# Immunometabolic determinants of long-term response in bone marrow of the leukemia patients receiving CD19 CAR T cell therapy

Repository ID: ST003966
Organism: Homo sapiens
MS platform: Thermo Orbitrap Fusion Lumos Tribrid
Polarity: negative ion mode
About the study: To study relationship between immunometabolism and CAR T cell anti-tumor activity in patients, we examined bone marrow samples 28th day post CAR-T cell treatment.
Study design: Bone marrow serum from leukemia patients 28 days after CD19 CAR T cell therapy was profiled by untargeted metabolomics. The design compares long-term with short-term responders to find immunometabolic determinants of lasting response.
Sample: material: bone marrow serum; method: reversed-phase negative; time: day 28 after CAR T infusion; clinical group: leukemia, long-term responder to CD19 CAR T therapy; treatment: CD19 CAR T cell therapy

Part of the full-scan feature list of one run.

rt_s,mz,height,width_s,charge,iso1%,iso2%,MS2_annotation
59,1065.312,1.7e6,4,2,76,-,
59,1174.778,1.7e6,4,1,35,-,
59,971.318,1.6e6,4,2,81,-,
59,978.803,1.6e6,3,1,36,-,
59,1268.773,1.6e6,5,1,28,-,
59,1042.147,1.5e6,3,-,-,-,
59,1234.778,1.5e6,5,-,-,-,
59,1047.472,1.5e6,2,-,-,-,
59,1148.771,1.4e6,4,-,-,-,
59,1099.305,1.4e6,5,-,-,-,
59,1133.300,1.4e6,4,2,86,-,
59,1073.299,1.3e6,4,2,74,-,
59,1070.135,1.3e6,4,-,-,-,
59,1242.766,1.3e6,4,1,30,-,
59,1087.473,1.3e6,2,-,-,-,
60,588.898,1.0e8,5,1,11,4,
60,520.910,1.0e8,6,1,10,4,
60,452.923,9.4e7,6,1,8,3,
60,316.948,7.4e7,6,1,6,2,
60,384.935,7.3e7,6,1,7,3,
60,248.960,6.7e7,6,1,5,2,
60,604.872,1.6e7,5,1,11,10,
60,536.884,1.5e7,5,1,9,9,
60,672.860,1.4e7,5,1,11,10,
60,468.897,1.1e7,5,1,7,8,
60,834.842,9.8e6,5,1,23,2,
60,400.909,4.8e6,5,-,-,-,
60,664.873,4.4e6,5,1,16,-,
60,1038.804,3.4e6,5,1,28,-,
60,842.828,2.6e6,3,1,27,-,
60,910.816,2.4e6,2,-,-,-,
60,1140.784,2.3e6,4,-,-,-,
60,332.922,2.2e6,6,-,-,-,
60,1005.311,1.9e6,4,-,-,-,
60,1019.485,1.4e6,2,-,-,-,
60,112.986,7.2e7,3,1,2,-,
60,180.973,1.3e7,6,-,-,-,
60,753.852,4.9e6,2,-,-,-,
60,923.820,2.8e6,2,-,-,-,
60,1025.802,2.0e6,2,-,-,-,
60,991.808,1.9e6,2,-,-,-,
60,688.835,1.8e6,3,-,-,-,
61,578.869,2.6e7,2,-,-,-,
61,510.881,2.6e7,2,-,-,-,
61,442.894,2.2e7,2,-,-,-,
61,306.919,2.1e7,2,-,-,-,
61,646.857,1.9e7,2,-,-,-,
61,374.906,1.9e7,2,-,-,-,
61,714.844,1.8e7,2,-,-,-,
61,782.831,1.3e7,2,-,-,-,
61,850.818,8.7e6,2,-,-,-,
61,580.867,8.6e6,2,-,-,-,
61,512.879,7.7e6,2,-,-,-,
61,648.855,5.9e6,2,-,-,-,
61,716.842,5.2e6,2,-,-,-,
61,918.806,4.5e6,2,-,-,-,
61,784.829,3.6e6,2,-,-,-,
61,748.838,3.1e6,2,-,-,-,
61,824.810,2.4e6,3,1,44,-,
61,757.824,2.0e6,2,-,-,-,
61,238.932,1.7e7,2,-,-,-,
61,102.957,1.3e7,3,-,-,-,
61,104.954,5.3e6,3,-,-,-,
61,170.944,2.0e6,3,-,-,-,
62,552.773,2.2e6,2,-,-,-,
62,610.732,1.6e6,2,-,-,-,
63,268.801,2.3e7,2,-,-,-,
63,145.062,2.0e7,2,1,6,-,Glutamine; C5H10N2O3 [M-H]-
63,270.798,1.5e7,2,-,-,-,
63,266.804,1.4e7,2,-,-,-,
63,326.760,6.4e6,2,-,-,-,
63,203.020,6.1e6,2,-,-,-,
63,124.007,6.0e6,3,-,-,-,
63,502.633,5.8e6,2,-,-,-,
63,210.843,5.7e6,3,-,-,-,
63,328.757,5.3e6,2,-,-,-,
63,444.674,5.2e6,2,-,-,-,
63,272.795,4.9e6,2,-,-,-,
63,442.677,4.6e6,2,-,-,-,
63,152.884,4.5e6,4,-,-,-,
63,150.887,4.4e6,4,-,-,-,
63,504.630,4.2e6,2,-,-,-,
63,386.715,4.2e6,2,-,-,-,
63,384.718,4.1e6,2,-,-,-,
63,208.845,3.8e6,3,-,-,-,
63,260.979,3.3e6,2,-,-,-,
63,494.813,3.2e6,3,-,-,-,
63,446.671,3.2e6,2,-,-,-,
63,324.763,3.0e6,2,-,-,-,
63,132.030,2.8e6,2,-,-,-,
63,181.966,2.8e6,2,-,-,-,
63,320.935,2.8e6,2,-,-,-,
63,212.840,2.7e6,3,-,-,-,
63,318.938,2.6e6,2,-,-,-,
63,330.754,2.2e6,2,-,-,-,
63,262.976,2.0e6,2,-,-,-,
63,388.713,1.9e6,2,-,-,-,
63,205.018,1.9e6,2,-,-,-,
63,284.775,1.9e6,2,-,-,-,
63,378.894,1.8e6,2,-,-,-,
63,127.051,1.7e6,2,-,-,-,
63,440.680,1.5e6,2,-,-,-,
63,498.639,1.5e6,2,-,-,-,
63,612.727,1.5e6,2,-,-,-,
63,382.721,1.5e6,2,-,-,-,
63,154.881,1.5e6,4,-,-,-,
63,357.839,1.5e6,2,-,-,-,
63,376.897,1.4e6,2,-,-,-,
63,518.607,1.4e6,2,-,-,-,
63,448.668,1.3e6,2,-,-,-,
63,128.035,1.5e6,3,-,-,-,
64,146.046,1.1e7,2,1,6,-,
64,225.987,3.5e6,3,-,-,-,
64,204.005,3.1e6,2,-,-,-,
64,209.834,2.1e6,18,-,-,-,
64,283.945,1.5e6,2,-,-,-,
64,131.083,1.3e6,2,-,-,-,
64,215.033,1.3e8,3,1,7,33,
64,303.922,1.3e6,3,-,-,-,
64,174.089,1.3e6,3,-,-,-,
65,242.080,2.4e6,3,1,8,-,C7H17NO6P-
65,292.073,1.3e6,3,1,10,33,
66,197.808,1.0e8,13,-,-,-,
66,195.812,7.9e7,14,-,-,-,
66,199.805,5.0e7,13,1,2,23,
66,193.816,4.5e6,14,-,-,-,
66,179.842,2.9e6,14,1,4,-,
66,198.808,2.1e6,14,1,12,53,
66,196.812,1.7e6,14,-,-,-,
67,177.845,2.5e6,14,-,-,-,
67,135.030,7.1e6,3,1,4,1,
67,192.989,1.8e6,3,1,4,31,
67,377.087,1.5e6,3,1,13,31,
67,241.759,1.4e6,4,-,-,-,
68,205.840,6.4e6,19,1,2,98,
68,274.105,1.5e6,3,1,10,-,
70,174.840,2.1e6,10,-,-,-,
71,199.038,3.5e6,3,1,6,33,
71,155.866,1.9e6,12,-,-,-,
71,135.895,1.4e6,12,1,7,-,
73,162.839,4.7e6,13,-,-,-,
74,153.869,2.6e6,12,-,-,-,
74,172.843,2.4e6,10,-,-,-,
75,168.850,1.8e6,8,1,14,102,
81,125.873,1.4e6,21,1,3,66,
81,257.819,1.3e6,3,-,-,-,
81,134.895,3.8e6,3,-,-,-,
81,284.963,2.9e6,4,1,6,95,
81,157.863,2.1e6,7,1,3,59,
81,136.892,1.3e6,4,-,-,-,
82,133.014,6.2e6,5,1,5,1,Malic acid; C4H6O5 [M-H]-
82,116.929,5.8e6,15,-,-,-,
82,119.035,2.2e6,3,1,5,-,
82,268.031,1.8e6,4,1,9,36,
82,248.987,1.3e6,4,-,-,-,
82,191.020,1.3e6,4,1,7,-,
82,278.060,2.2e6,4,1,8,7,
82,146.046,2.0e6,3,1,6,-,
85,112.986,2.4e6,14,-,-,-,
86,243.062,6.5e6,3,1,10,2,C9H11N2O6-
87,207.837,3.3e6,4,1,2,31,
87,205.840,3.3e6,4,-,-,-,
87,198.936,2.5e6,5,-,-,-,
87,235.926,1.6e6,5,1,4,-,
87,215.869,1.5e6,4,-,-,-,
88,220.814,1.6e6,5,-,-,-,
88,218.817,1.5e6,5,-,-,-,
88,257.819,1.3e6,5,-,-,-,
88,255.822,1.3e6,5,-,-,-,
88,224.980,2.6e6,3,1,5,32,
89,357.031,2.9e7,3,1,10,-,C10H6N8NaO6-
89,547.042,3.2e6,2,-,-,-,
90,167.021,2.9e8,2,1,5,1,C5H3N4O3-
90,335.049,9.5e7,2,1,11,2,C10H7N8O6-
90,266.946,5.1e6,3,-,-,-,
90,168.018,3.7e6,3,-,-,-,
90,183.016,2.8e6,3,1,6,-,C5H3N4O4-
90,279.035,2.8e6,3,1,9,-,
90,124.015,1.9e6,2,-,-,-,
90,675.223,1.8e6,2,-,-,-,
90,286.175,1.6e6,2,-,-,-,
90,124.122,1.4e6,2,-,-,-,
90,135.031,2.0e7,2,1,5,-,
90,391.001,7.8e6,2,1,16,6,
90,145.014,2.8e6,2,-,-,-,C5H5O5-
90,399.996,2.2e6,2,1,16,-,
90,412.983,1.5e6,2,1,19,-,
91,231.968,9.0e6,4,1,4,-,
91,243.968,4.0e6,5,1,9,-,
91,242.979,2.1e6,5,-,-,-,
91,201.038,8.3e6,4,1,13,1,
91,313.005,7.5e6,4,1,12,6,
91,268.978,4.7e6,4,1,8,7,
91,334.987,3.8e6,3,1,13,7,
92,197.808,5.1e6,4,-,-,-,
92,195.811,4.1e6,4,-,-,-,
92,213.889,2.9e6,4,-,-,-,
92,199.805,2.6e6,4,-,-,-,
92,215.886,1.9e6,4,-,-,-,
92,146.983,1.9e6,4,1,3,34,
